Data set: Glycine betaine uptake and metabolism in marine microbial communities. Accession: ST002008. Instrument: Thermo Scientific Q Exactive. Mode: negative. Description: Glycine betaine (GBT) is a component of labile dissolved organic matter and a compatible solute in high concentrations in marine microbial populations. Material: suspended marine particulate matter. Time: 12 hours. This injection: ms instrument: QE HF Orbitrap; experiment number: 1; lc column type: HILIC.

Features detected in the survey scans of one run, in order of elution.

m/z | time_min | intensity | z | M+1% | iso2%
118.0399 | 13.14 | 9.2e5 | - | - | -
134.0349 | 13.14 | 9.1e5 | - | - | -
121.0508 | 13.14 | 8.6e5 | - | - | -
171.0667 | 13.14 | 8.6e5 | - | - | -
105.0446 | 13.14 | 8.5e5 | - | - | -
122.0348 | 13.14 | 8.3e5 | - | - | -
133.0508 | 13.14 | 8.2e5 | - | - | -
130.0399 | 13.14 | 7.8e5 | - | - | -
150.0663 | 13.14 | 7.2e5 | - | - | -
159.0667 | 13.14 | 6.9e5 | - | - | -
123.0552 | 13.14 | 6.7e5 | - | - | -
82.0285 | 13.14 | 5.8e5 | - | - | -
107.0239 | 13.14 | 5.6e5 | - | - | -
124.0505 | 13.14 | 5.2e5 | - | - | -
172.0619 | 13.14 | 4.6e5 | - | - | -
121.0395 | 13.14 | 4.5e5 | - | - | -
93.0082 | 13.14 | 4.1e5 | - | - | -
110.0347 | 13.14 | 4.0e5 | - | - | -
133.0396 | 13.14 | 3.4e5 | - | - | -
190.0726 | 13.14 | 3.4e5 | - | - | -
160.0507 | 13.14 | 3.3e5 | - | - | -
137.0345 | 13.14 | 3.3e5 | - | - | -
60.9791 | 13.14 | 3.0e5 | - | - | -
183.0668 | 13.14 | 3.0e5 | - | - | -
184.0621 | 13.14 | 2.9e5 | - | - | -
213.0888 | 13.14 | 2.8e5 | - | - | -
146.0713 | 13.14 | 2.8e5 | - | - | -
132.9832 | 13.14 | 2.8e5 | - | - | -
108.0554 | 13.14 | 2.1e5 | - | - | -
185.0824 | 13.14 | 2.1e5 | - | - | -
89.0132 | 13.14 | 2.0e5 | - | - | -
80.9155 | 13.14 | 1.1e5 | - | - | -
117.0446 | 13.14 | 8.9e4 | - | - | -
175.0617 | 13.18 | 6.1e5 | - | - | -
90.0085 | 13.18 | 5.4e5 | - | - | -
189.0774 | 13.18 | 4.3e5 | - | - | -
202.0729 | 13.18 | 4.0e5 | - | - | -
198.0779 | 13.18 | 3.9e5 | - | - | -
187.0617 | 13.18 | 3.5e5 | - | - | -
173.0460 | 13.18 | 3.2e5 | - | - | -
173.0823 | 13.18 | 3.2e5 | - | - | -
144.0556 | 13.18 | 3.0e5 | - | - | -
210.0780 | 13.18 | 2.7e5 | - | - | -
119.0239 | 13.18 | 2.5e5 | - | - | -
225.0889 | 13.18 | 2.3e5 | - | - | -
156.0557 | 13.18 | 2.0e5 | - | - | -
191.0932 | 13.18 | 1.5e5 | - | - | -
135.9440 | 13.19 | 1.3e5 | - | - | -
68.0129 | 13.21 | 9.9e5 | - | - | -
163.0615 | 13.21 | 9.1e5 | - | - | -
82.0398 | 13.21 | 8.1e5 | - | - | -
82.0286 | 13.21 | 7.8e5 | - | - | -
186.0778 | 13.21 | 5.6e5 | - | - | -
95.0239 | 13.21 | 5.5e5 | - | - | -
110.0347 | 13.21 | 5.4e5 | - | - | -
177.0773 | 13.21 | 4.3e5 | - | - | -
138.0661 | 13.21 | 4.3e5 | - | - | -
147.0666 | 13.21 | 4.0e5 | - | - | -
116.0242 | 13.21 | 2.5e5 | - | - | -
96.0555 | 13.21 | 2.2e5 | - | - | -
174.0775 | 13.21 | 2.0e5 | - | - | -
179.0564 | 13.21 | 2.0e5 | - | - | -
119.0603 | 13.21 | 1.9e5 | - | - | -
117.0184 | 13.21 | 1.9e5 | - | - | -
139.0502 | 13.21 | 1.7e5 | - | - | -
101.0231 | 13.21 | 1.6e5 | - | - | -
191.0568 | 13.21 | 1.6e5 | - | - | -
256.9110 | 13.21 | 1.2e5 | - | - | -
171.9904 | 13.22 | 4.6e5 | - | - | -
138.0186 | 13.22 | 1.5e5 | - | - | -
272.9242 | 13.24 | 1.2e5 | - | - | -
162.9592 | 13.24 | 1.1e5 | - | - | -
214.0803 | 13.25 | 2.0e5 | - | - | -
88.0027 | 13.25 | 1.4e5 | - | - | -
60.8695 | 13.27 | 6.6e5 | - | - | -
92.0493 | 13.27 | 1.5e5 | - | - | -
128.0341 | 13.27 | 1.0e5 | - | - | -
100.0392 | 13.30 | 1.7e5 | - | - | -
222.9144 | 13.30 | 1.5e5 | - | - | -
160.0506 | 13.32 | 1.8e5 | - | - | -
216.0886 | 13.32 | 1.6e5 | - | - | -
61.0039 | 13.33 | 4.1e5 | - | - | -
172.9760 | 13.33 | 1.8e5 | - | - | -
184.0621 | 13.33 | 1.2e5 | - | - | -
60.9666 | 13.35 | 8.1e5 | - | - | -
66.0085 | 13.35 | 6.7e5 | - | - | -
99.0187 | 13.35 | 3.8e5 | - | - | -
76.9867 | 13.35 | 3.2e5 | - | - | -
301.1630 | 13.35 | 2.5e5 | - | - | -
65.9971 | 13.35 | 2.1e5 | - | - | -
69.0081 | 13.35 | 2.0e5 | - | - | -
137.0346 | 13.35 | 1.8e5 | - | - | -
96.0079 | 13.35 | 1.2e5 | - | - | -
100.0027 | 13.35 | 1.1e5 | - | - | -
116.9333 | 13.35 | 1.0e5 | - | - | -
205.1592 | 13.36 | 2.1e5 | - | - | -
259.1412 | 13.36 | 2.0e5 | - | - | -
237.1240 | 13.36 | 1.1e5 | - | - | -
103.9977 | 13.38 | 2.3e5 | - | - | -
61.0050 | 13.38 | 2.1e5 | - | - | -
80.0105 | 13.39 | 1.4e5 | - | - | -
76.9687 | 13.39 | 1.4e5 | - | - | -
105.9347 | 13.39 | 1.3e5 | - | - | -
156.0556 | 13.39 | 1.1e5 | - | - | -
61.0062 | 13.41 | 2.1e5 | - | - | -
76.9901 | 13.46 | 2.7e5 | - | - | -
122.0348 | 13.49 | 9.0e5 | - | - | -
186.0778 | 13.49 | 6.5e5 | - | - | -
107.0239 | 13.49 | 5.6e5 | - | - | -
111.0552 | 13.49 | 4.6e5 | - | - | -
97.0395 | 13.49 | 3.5e5 | - | - | -
113.0344 | 13.49 | 2.0e5 | - | - | -
166.0614 | 13.49 | 1.8e5 | - | - | -
100.0028 | 13.49 | 1.3e5 | - | - | -
227.8052 | 13.50 | 1.8e5 | - | - | -
90.0085 | 13.52 | 8.9e5 | - | - | -
121.0508 | 13.52 | 8.6e5 | - | - | -
130.0399 | 13.52 | 8.5e5 | - | - | -
159.0666 | 13.52 | 7.4e5 | - | - | -
93.0081 | 13.52 | 5.1e5 | - | - | -
108.0191 | 13.52 | 4.3e5 | - | - | -
125.0344 | 13.52 | 3.7e5 | - | - | -
133.0396 | 13.52 | 3.0e5 | - | - | -
121.0395 | 13.52 | 3.0e5 | - | - | -
96.0555 | 13.52 | 2.6e5 | - | - | -
146.0349 | 13.52 | 2.6e5 | - | - | -
117.0188 | 13.52 | 2.6e5 | - | - | -
135.0553 | 13.52 | 2.5e5 | - | - | -
161.0824 | 13.52 | 2.3e5 | - | - | -
184.0620 | 13.52 | 1.9e5 | - | - | -
60.8695 | 13.53 | 6.1e5 | - | - | -
60.9782 | 13.53 | 2.9e5 | - | - | -
133.0589 | 13.55 | 1.4e5 | - | - | -
101.0232 | 13.55 | 1.2e5 | - | - | -
161.0459 | 13.57 | 2.8e5 | - | - | -
146.0713 | 13.57 | 2.8e5 | - | - | -
201.0775 | 13.57 | 1.9e5 | - | - | -
148.0506 | 13.58 | 9.9e5 | - | - | -
163.0616 | 13.58 | 9.2e5 | - | - | -
105.0446 | 13.58 | 8.5e5 | - | - | -
82.0286 | 13.58 | 7.6e5 | - | - | -
134.0349 | 13.58 | 7.4e5 | - | - | -
131.0352 | 13.58 | 7.4e5 | - | - | -
157.0510 | 13.58 | 7.1e5 | - | - | -
171.0667 | 13.58 | 6.1e5 | - | - | -
123.0552 | 13.58 | 5.4e5 | - | - | -
150.0663 | 13.58 | 5.0e5 | - | - | -
124.0505 | 13.58 | 4.3e5 | - | - | -
175.0617 | 13.58 | 4.0e5 | - | - | -
189.0774 | 13.58 | 3.9e5 | - | - | -
162.0664 | 13.58 | 3.3e5 | - | - | -
119.0239 | 13.58 | 2.5e5 | - | - | -
72.0078 | 13.58 | 2.1e5 | - | - | -
210.0780 | 13.58 | 2.1e5 | - | - | -
190.0727 | 13.58 | 2.1e5 | - | - | -
176.9318 | 13.58 | 1.7e5 | - | - | -
188.0570 | 13.58 | 1.4e5 | - | - | -
89.0231 | 13.60 | 1.3e5 | - | - | -
61.0058 | 13.63 | 1.7e5 | - | - | -
138.0187 | 13.63 | 1.4e5 | - | - | -
238.9443 | 13.64 | 4.4e5 | - | - | -
142.9721 | 13.64 | 4.1e5 | - | - | -
210.0589 | 13.64 | 2.4e5 | - | - | -
61.0014 | 13.66 | 7.4e5 | - | - | -
107.0238 | 13.66 | 5.9e5 | - | - | -
111.0552 | 13.66 | 4.9e5 | - | - | -
213.0727 | 13.67 | 1.8e5 | - | - | -
152.9166 | 13.69 | 7.6e5 | - | - | -
114.9350 | 13.69 | 1.7e5 | - | - | -
137.9397 | 13.72 | 2.5e5 | - | - | -
87.0075 | 13.74 | 2.3e5 | - | - | -
96.7137 | 13.75 | 8.1e5 | - | - | -
198.9267 | 13.75 | 2.9e5 | - | - | -
314.8767 | 13.77 | 8.1e5 | - | - | -
184.0066 | 13.77 | 4.3e5 | - | - | -
81.9519 | 13.77 | 3.9e5 | - | - | -
174.9365 | 13.78 | 5.1e5 | - | - | -
227.8070 | 13.78 | 4.3e5 | - | - | -
84.0078 | 13.80 | 2.5e5 | - | - | -
390.8623 | 13.80 | 2.5e5 | - | - | -
316.8608 | 13.82 | 9.6e5 | - | - | -
97.0100 | 13.82 | 6.1e5 | - | - | -
218.9048 | 13.82 | 4.7e5 | - | - | -
97.0290 | 13.82 | 3.7e5 | - | - | -
198.9183 | 13.82 | 3.5e5 | - | - | -
96.8883 | 13.82 | 3.2e5 | - | - | -
210.0588 | 13.82 | 1.6e5 | - | - | -
232.8741 | 13.83 | 6.4e5 | - | - | -
100.9589 | 13.83 | 3.9e5 | - | - | -
505.8562 | 13.83 | 3.6e5 | - | - | -
96.8697 | 13.83 | 3.4e5 | - | - | -
195.6286 | 13.83 | 1.8e5 | - | - | -
315.8648 | 13.85 | 5.8e5 | - | - | -
412.8311 | 13.85 | 3.1e5 | - | - | -
249.9699 | 13.86 | 2.9e5 | - | - | -
171.0667 | 13.88 | 1.0e6 | - | - | -
118.0399 | 13.88 | 9.7e5 | - | - | -
157.0509 | 13.88 | 7.1e5 | - | - | -
95.9509 | 13.88 | 4.0e5 | - | - | -
88.0027 | 13.91 | 3.7e5 | - | - | -
